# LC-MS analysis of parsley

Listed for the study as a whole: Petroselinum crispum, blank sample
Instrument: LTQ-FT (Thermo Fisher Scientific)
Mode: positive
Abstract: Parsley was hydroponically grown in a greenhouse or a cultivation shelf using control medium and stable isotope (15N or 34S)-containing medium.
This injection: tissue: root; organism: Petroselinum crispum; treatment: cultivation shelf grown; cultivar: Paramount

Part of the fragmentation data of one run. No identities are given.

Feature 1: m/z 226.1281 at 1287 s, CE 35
208.792 100
180.093 3
162.955 10

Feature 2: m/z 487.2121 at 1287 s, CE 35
469.563 18
468.899 53
460.271 30
456.757 14
440.860 100
421.997 30
401.046 23
349.227 49
339.386 17
316.378 19
314.740 28
277.197 17
146.973 40
145.967 58

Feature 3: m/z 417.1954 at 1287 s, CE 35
400.283 19
399.195 100
394.375 20
389.061 14
370.933 72
354.018 14
353.143 13
329.077 13
328.214 19
327.233 28
315.058 58
283.190 14
255.315 18
209.093 13

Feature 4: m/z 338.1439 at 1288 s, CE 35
321.153 44
320.397 17
316.148 17
310.962 17
298.131 32
294.833 12
293.104 64
292.222 42
235.135 36
210.136 6
208.979 12
162.987 8
130.970 70
130.055 100

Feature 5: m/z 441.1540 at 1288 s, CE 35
422.948 2
395.077 100
377.153 13
353.123 1
349.164 13
347.004 2
331.072 4
307.037 4
293.023 4
247.085 3

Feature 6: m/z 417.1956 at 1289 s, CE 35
407.760 16
399.203 100
371.174 32
354.110 13
352.373 21
330.037 11
329.055 23
327.082 22
314.976 32
313.987 18
302.130 9
295.723 33
288.274 12
282.900 8

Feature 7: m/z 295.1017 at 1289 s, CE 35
277.211 71
271.342 100
259.027 88
250.202 71
248.974 26
241.095 52
228.284 97
204.958 59
190.797 29
190.033 36
145.026 60
133.024 42
114.978 95
96.975 47

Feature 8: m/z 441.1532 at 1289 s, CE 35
423.403 2
422.746 1
395.075 100
377.146 17
359.006 2
352.998 2
349.068 12
347.201 2
330.996 3
312.941 1
306.986 5
292.857 5
247.110 3

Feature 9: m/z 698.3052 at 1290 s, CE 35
682.150 9
612.145 13
601.698 19
530.221 100
499.869 22
490.177 16
481.429 8
447.249 18
360.218 45
287.268 6

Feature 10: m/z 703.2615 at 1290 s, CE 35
657.244 58
571.120 42
540.912 30
532.646 70
492.406 40
434.206 35
396.909 80
363.269 100
279.198 39

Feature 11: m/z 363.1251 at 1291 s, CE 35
346.328 16
345.041 46
343.983 37
333.100 62
327.144 15
318.196 18
317.084 96
316.063 100
314.990 18
298.981 17
275.028 49
273.027 71
231.087 89
229.082 32

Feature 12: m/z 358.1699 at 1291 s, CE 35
342.981 77
342.058 88
341.284 49
324.788 99
316.151 19
314.129 19
297.028 41
295.913 100
294.940 76
294.157 59
271.165 30
259.935 24
258.900 20
256.124 18

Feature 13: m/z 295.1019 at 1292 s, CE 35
277.177 51
259.042 47
250.197 36
249.081 15
241.181 37
228.216 100
205.760 21
205.013 47
190.169 29
174.942 12
145.111 36
133.028 33
114.913 47
96.977 19

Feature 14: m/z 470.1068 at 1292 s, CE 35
424.021 100
388.019 2
380.228 1
378.133 16
360.119 5
338.019 3
335.881 4
333.982 1
321.969 5
275.992 10

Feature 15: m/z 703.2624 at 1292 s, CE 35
684.478 20
657.061 14
626.343 16
611.144 17
606.856 16
585.167 14
571.075 12
567.122 18
558.402 6
532.801 100
499.864 7
494.943 18
452.369 13
363.230 37

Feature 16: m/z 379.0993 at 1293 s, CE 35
362.271 16
361.240 27
335.256 24
330.984 27
313.251 16
307.109 13
305.171 53
300.926 15
289.111 17
277.121 20
276.132 22
247.064 100
233.928 10
216.201 14

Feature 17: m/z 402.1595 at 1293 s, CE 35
384.805 7
383.861 4
366.796 2
356.081 2
339.045 100
338.398 20
320.965 60
320.024 7
302.966 6
208.993 4
163.097 5
145.039 1

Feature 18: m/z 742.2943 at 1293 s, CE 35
666.117 100
613.289 65
610.005 74
478.223 63

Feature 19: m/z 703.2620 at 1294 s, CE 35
571.801 81
532.780 92
525.026 53
503.595 43
456.809 22
363.419 18
343.035 100

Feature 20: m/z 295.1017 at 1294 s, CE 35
277.130 41
271.198 79
259.022 41
250.206 44
249.028 17
241.046 21
228.207 100
214.213 11
205.107 70
190.003 29
145.032 19
133.007 25
114.977 47
96.982 22

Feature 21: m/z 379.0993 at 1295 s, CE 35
361.302 67
360.359 36
331.174 17
312.976 19
300.974 19
277.160 34
276.166 55
271.924 25
264.961 32
261.951 12
250.014 12
247.132 100
231.027 11
196.147 13

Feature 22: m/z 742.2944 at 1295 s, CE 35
696.127 45
562.192 100
534.216 33
477.364 36
400.285 66

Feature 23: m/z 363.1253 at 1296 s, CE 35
345.055 46
344.168 21
339.817 14
333.197 48
320.235 29
316.988 59
316.094 65
315.182 24
298.884 13
281.078 23
275.102 55
273.115 40
231.146 100
229.099 21

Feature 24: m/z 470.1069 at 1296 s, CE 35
424.061 100
388.154 2
379.446 1
378.223 15
360.174 4
338.001 3
335.936 4
334.010 1
322.064 4
295.044 1
277.029 1
276.072 13
261.949 2

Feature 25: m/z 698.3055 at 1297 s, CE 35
680.230 100
492.805 22
432.180 31
360.310 35
231.156 75

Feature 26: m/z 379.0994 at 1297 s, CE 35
362.379 11
361.096 40
360.149 29
334.886 17
332.129 10
313.084 19
305.218 43
301.005 11
288.979 28
276.897 24
276.122 16
247.053 100
237.016 12
217.003 9

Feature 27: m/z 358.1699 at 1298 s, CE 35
341.681 70
323.297 5
314.657 7
313.111 20
295.927 100
294.875 96
294.152 71
293.131 8
259.858 36
258.742 51
209.893 15
208.968 14
179.104 6
114.886 6

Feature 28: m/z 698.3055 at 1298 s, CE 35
682.102 4
656.505 5
654.232 7
639.125 5
638.492 4
595.478 5
593.382 4
566.177 12
530.325 100
500.032 9
492.574 5
409.420 5
360.280 86
325.318 8

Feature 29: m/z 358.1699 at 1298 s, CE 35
342.924 77
341.913 82
337.220 11
324.860 100
316.228 15
297.027 58
296.035 69
295.288 35
294.349 93
288.947 24
271.155 26
259.898 19
258.919 15
256.259 11

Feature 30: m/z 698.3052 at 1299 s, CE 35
652.584 59
630.982 52
616.202 13
566.015 25
499.578 100
355.905 56
294.779 48

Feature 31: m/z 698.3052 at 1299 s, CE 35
653.762 18
640.221 62
634.666 75
566.626 86
536.643 71
515.522 21
507.391 69
493.087 39
476.878 73
461.122 47
369.178 29
262.962 100

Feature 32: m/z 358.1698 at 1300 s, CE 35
335.872 9
330.746 8
313.030 14
296.002 100
295.125 95
294.212 84
259.798 36
258.848 39
258.130 8
227.029 5
211.158 4
209.868 11
208.753 19
144.874 5

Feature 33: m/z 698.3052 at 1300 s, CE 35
682.075 14
664.507 6
571.105 9
567.810 10
530.212 100
447.654 5
360.323 28

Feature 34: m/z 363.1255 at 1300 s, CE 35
346.012 22
345.190 76
344.359 57
333.063 30
318.098 22
317.139 100
316.072 38
315.026 35
305.223 21
275.170 56
274.109 25
273.061 68
231.162 87
229.133 52

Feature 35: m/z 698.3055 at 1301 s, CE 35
679.301 20
565.349 95
516.830 29
490.093 100
391.968 33

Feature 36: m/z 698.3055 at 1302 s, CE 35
611.287 23
609.402 57
595.620 100
565.080 48
553.462 22
535.409 38
501.197 66
431.037 39
412.372 81

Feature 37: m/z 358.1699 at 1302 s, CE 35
341.797 56
340.724 59
340.046 16
312.924 14
295.938 100
295.069 83
294.208 91
259.879 37
258.861 28
241.759 4
210.002 7
209.017 18
163.066 5
114.847 8

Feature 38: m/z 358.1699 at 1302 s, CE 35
342.772 100
341.708 66
337.316 25
324.970 98
324.079 18
316.345 17
296.956 51
295.992 80
294.960 29
294.184 74
289.168 17
271.214 18
260.864 15
259.869 24

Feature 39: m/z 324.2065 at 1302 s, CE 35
268.157 100
212.127 3

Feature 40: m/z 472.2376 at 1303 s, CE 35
426.219 21
425.280 25
395.158 23
379.156 4
367.999 100
345.138 4
339.966 4
339.239 6
323.002 7
302.182 14
294.918 14
279.190 5
264.043 53
174.197 6

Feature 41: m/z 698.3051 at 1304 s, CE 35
669.145 9
652.804 43
595.211 16
567.167 15
559.222 38
555.576 31
499.090 41
441.434 100

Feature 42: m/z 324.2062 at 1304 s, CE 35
268.166 100
212.093 3

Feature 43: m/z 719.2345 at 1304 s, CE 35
688.120 30
661.507 33
658.704 24
633.832 66
622.549 100
619.191 57
601.048 12
529.403 15
514.104 47
511.898 18
478.142 29
467.217 26
362.357 16
273.093 12

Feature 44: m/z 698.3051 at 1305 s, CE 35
571.087 7
567.875 1
554.626 3
553.182 2
530.316 100
491.052 10
429.410 4
418.840 2
379.349 6
360.074 18
337.133 2

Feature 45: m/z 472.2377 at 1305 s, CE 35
426.253 19
425.127 15
395.162 19
379.247 3
368.827 4
368.120 100
366.771 4
324.052 3
323.242 5
301.988 6
295.164 7
264.168 43
258.962 5
245.147 3

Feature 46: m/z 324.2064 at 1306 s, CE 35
268.188 100
212.202 3

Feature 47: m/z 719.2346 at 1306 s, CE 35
702.150 85
543.102 100
479.587 59
297.533 87

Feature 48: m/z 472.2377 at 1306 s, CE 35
455.326 5
427.287 14
406.310 6
396.113 16
395.136 9
381.066 6
369.965 7
369.101 35
368.420 100
339.814 6
324.830 16
302.696 9
294.732 11
264.110 41

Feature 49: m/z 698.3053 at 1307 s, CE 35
682.269 17
654.133 9
651.178 5
608.277 5
572.720 5
571.272 10
568.105 12
567.325 11
566.094 5
530.229 100
468.217 8
447.748 15
446.210 5
360.287 40

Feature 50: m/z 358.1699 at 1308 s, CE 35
340.832 41
340.209 12
295.018 100
277.187 1
258.919 37
258.167 8
241.018 3
226.025 3
208.832 17
179.049 2
162.898 2
150.053 3
132.947 2
114.989 9

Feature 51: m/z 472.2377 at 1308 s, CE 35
462.296 5
426.235 24
425.297 30
405.999 10
395.113 20
370.045 8
368.138 100
339.814 10
322.990 6
302.142 17
294.955 19
264.085 67
258.877 12
174.033 5

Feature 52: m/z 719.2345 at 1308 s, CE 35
658.234 11
379.332 100

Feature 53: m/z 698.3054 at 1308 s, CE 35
666.001 3
610.472 2
604.327 1
535.174 1
530.197 100
508.109 3
409.299 1
360.263 39
207.025 2

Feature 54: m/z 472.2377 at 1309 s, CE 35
455.052 8
427.150 8
426.307 5
397.238 8
395.372 14
376.675 4
369.674 6
368.656 100
345.760 7
345.158 5
325.075 15
295.159 9
265.107 10
263.944 14

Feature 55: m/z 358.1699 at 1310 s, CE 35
340.691 55
295.021 100
294.223 17
277.031 2
258.857 33
258.122 7
241.012 3
226.020 4
208.898 12
178.815 3
162.894 3
150.079 3
132.950 2
114.992 6

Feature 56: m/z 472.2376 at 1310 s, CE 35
462.704 7
455.967 6
427.244 14
395.288 13
370.688 12
369.224 43
368.406 100
339.798 6
325.397 5
324.763 11
294.808 12
265.154 12
264.131 32
133.048 5

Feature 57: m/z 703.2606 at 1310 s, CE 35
686.107 39
665.405 27
658.316 12
631.825 13
612.377 24
599.649 20
557.252 16
537.529 14
534.113 15
364.193 100
363.078 56
362.142 18
286.793 30
268.245 23

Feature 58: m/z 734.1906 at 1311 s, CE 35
698.216 4
644.066 3
529.474 3
526.041 42
522.177 6
496.372 10
451.507 9
394.152 100
364.139 84
330.053 4
318.229 13
290.102 20
287.813 3
230.085 4

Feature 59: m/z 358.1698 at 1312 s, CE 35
340.848 42
340.089 11
339.067 3
295.060 100
294.269 25
276.909 2
258.883 39
257.923 7
241.057 3
226.073 3
208.800 16
178.785 5
162.942 2
114.931 7

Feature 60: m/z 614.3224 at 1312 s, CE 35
567.674 22
552.300 18
549.685 100
516.176 16
485.115 21
482.041 20
452.312 31
430.741 41
426.981 18
410.149 15
396.038 31
395.261 20
356.120 25
271.915 19

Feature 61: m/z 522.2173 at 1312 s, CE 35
504.087 4
418.092 3
393.072 10
389.054 2
379.429 2
366.204 2
363.162 3
352.783 4
352.180 16
340.858 2
314.369 2
182.074 100
164.992 14
147.041 3

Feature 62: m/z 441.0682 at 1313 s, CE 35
423.121 10
422.165 9
417.174 3
395.206 100
394.460 11
393.194 3
386.061 3
377.086 8
360.384 5
349.063 7
310.906 3
295.925 4
259.964 4
232.150 3

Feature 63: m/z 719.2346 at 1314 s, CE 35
700.783 100
387.064 46
379.313 45

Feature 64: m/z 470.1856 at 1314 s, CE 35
460.377 11
451.661 21
424.246 100
378.138 17
344.177 9
341.074 9
337.917 23
335.910 8
322.126 13
308.045 8
295.091 22
276.124 13
262.143 8
261.053 11

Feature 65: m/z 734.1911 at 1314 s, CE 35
688.786 9
602.039 16
600.798 17
571.738 7
534.330 15
526.051 100
470.193 7
436.081 11
394.771 39
394.077 67
372.892 9
364.036 77
285.081 13
258.165 6

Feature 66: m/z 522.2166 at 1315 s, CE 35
499.780 4
486.567 9
394.140 3
393.247 4
379.293 2
364.363 3
363.155 3
352.243 26
342.300 4
324.997 6
314.281 4
286.252 4
182.043 100
165.090 19

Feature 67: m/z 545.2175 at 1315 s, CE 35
527.265 65
501.324 45
413.125 48
400.924 18
394.111 37
383.434 52
365.240 100
358.100 16
352.238 15
323.055 41
318.951 54
276.993 35
273.168 29
205.231 33

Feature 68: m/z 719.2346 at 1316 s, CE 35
587.058 65
585.205 54
527.437 19
492.872 27
423.266 34
396.381 99
395.441 100
378.985 37
244.954 33

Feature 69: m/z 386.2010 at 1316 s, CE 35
368.188 19
366.240 20
341.086 11
340.081 28
338.330 14
314.157 16
295.933 22
295.041 100
264.151 12
258.918 44
257.945 22
253.892 12
208.989 14
177.832 35

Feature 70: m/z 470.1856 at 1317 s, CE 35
453.185 15
452.450 33
434.301 9
424.065 100
395.048 8
380.157 10
377.991 8
372.291 6
339.129 10
338.100 12
295.010 16
290.287 10
261.744 18
133.152 7

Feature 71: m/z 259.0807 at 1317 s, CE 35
241.151 41
240.151 22
229.087 5
223.120 5
217.997 17
214.933 4
213.203 5
211.197 4
185.013 8
174.943 5
160.916 4
146.045 5
130.066 100
114.940 3

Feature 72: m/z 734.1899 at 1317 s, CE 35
690.246 4
687.840 8
669.910 5
596.358 5
554.320 9
526.163 27
496.191 6
467.220 3
394.034 100
364.101 36
345.921 4
329.850 7
317.996 15
228.182 6

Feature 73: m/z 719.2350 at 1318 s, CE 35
621.555 36
585.015 61
553.421 77
544.543 38
536.811 30
396.344 100

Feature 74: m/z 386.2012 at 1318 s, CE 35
369.082 15
368.389 40
367.449 19
366.254 31
323.117 18
297.880 21
294.976 100
282.225 19
277.179 18
258.750 36
258.114 23
229.259 25
178.046 27
115.041 27

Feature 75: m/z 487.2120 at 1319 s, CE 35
445.844 6
442.741 8
427.161 3
420.395 9
405.200 3
399.305 8
397.050 3
364.056 5
360.350 6
317.239 12
311.130 6
278.907 3
147.081 100
146.001 16

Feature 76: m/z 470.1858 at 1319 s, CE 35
452.223 21
424.142 100
417.271 12
411.898 16
380.076 17
373.194 14
366.178 24
350.084 22
338.050 48
295.897 12
295.003 28
291.986 24
262.033 14
219.183 18

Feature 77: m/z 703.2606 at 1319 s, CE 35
686.953 15
659.213 13
576.256 7
534.619 11
533.495 9
521.693 4
497.392 64
496.783 45
451.351 14
440.788 10
407.097 6
365.060 100
319.028 43
313.026 7

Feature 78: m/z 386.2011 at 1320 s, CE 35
368.416 26
367.763 19
366.235 40
342.116 21
339.698 28
324.067 27
294.979 100
293.751 10
276.882 11
273.115 11
258.808 21
208.867 26
177.974 18
115.127 15

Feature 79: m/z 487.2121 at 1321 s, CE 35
469.136 50
467.357 9
455.849 13
451.466 20
430.329 6
401.091 15
397.128 59
396.130 12
367.427 7
365.238 6
360.274 11
354.975 26
338.837 7
147.065 100

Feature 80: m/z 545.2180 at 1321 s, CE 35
534.108 17
532.733 45
527.179 30
509.224 16
499.204 39
454.937 17
416.395 19
397.211 100
395.996 28
376.855 58
365.082 47
345.126 15
336.859 13
300.950 19

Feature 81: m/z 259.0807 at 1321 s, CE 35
241.085 40
240.040 20
228.992 5
217.980 12
213.248 6
203.105 6
199.192 4
184.916 5
169.066 4
130.086 100
129.021 16
127.025 4
114.896 6
84.031 5

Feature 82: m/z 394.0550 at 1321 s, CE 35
376.023 2
364.048 100
348.178 5
330.051 1
318.110 3
287.998 2

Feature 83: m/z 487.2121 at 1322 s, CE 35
444.931 5
441.062 6
412.866 7
410.141 7
397.005 20
394.240 5
364.974 3
358.245 6
355.199 7
342.365 4
341.331 6
252.225 7
147.025 100
145.960 7

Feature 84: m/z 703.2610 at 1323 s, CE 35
658.972 6
576.030 4
573.057 19
526.753 10
497.070 100
441.150 4
412.961 4
407.008 5
365.059 63
363.347 4
349.262 6
319.056 15
283.244 8
217.137 3

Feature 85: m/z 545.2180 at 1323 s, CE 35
528.412 14
499.234 25
464.399 21
445.373 22
442.789 17
412.970 82
397.299 40
395.216 18
374.925 62
364.984 100
358.128 53
337.177 25
319.191 15
205.183 15

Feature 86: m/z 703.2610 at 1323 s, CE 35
615.371 14
503.079 9
496.052 19
464.503 10
452.066 13
365.302 8
364.322 100
363.183 35
202.795 6

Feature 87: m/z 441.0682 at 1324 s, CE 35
423.284 11
422.114 6
405.267 4
400.012 3
395.818 2
395.155 100
394.142 5
377.097 3
369.319 4
367.725 7
365.025 3
360.322 9
296.143 3
227.180 3

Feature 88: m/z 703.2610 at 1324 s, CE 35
685.247 15
565.261 12
532.728 56
531.556 100
525.517 23
503.103 4
363.261 76
362.371 21
335.401 14
205.027 30

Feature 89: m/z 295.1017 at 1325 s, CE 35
277.081 81
271.194 15
259.041 100
249.129 19
240.998 45
204.995 20
190.239 15
174.803 13
169.064 15
144.958 54
132.979 55
127.054 10
114.948 96
96.984 40

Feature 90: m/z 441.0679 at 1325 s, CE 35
424.048 2
423.334 4
417.046 4
400.125 2
397.351 7
395.146 100
394.011 2
379.025 3
377.180 2
367.197 3
360.345 3
306.922 3
278.250 2
271.259 6

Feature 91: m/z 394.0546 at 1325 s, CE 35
376.232 1
364.060 100
347.904 4
329.809 1
317.999 3
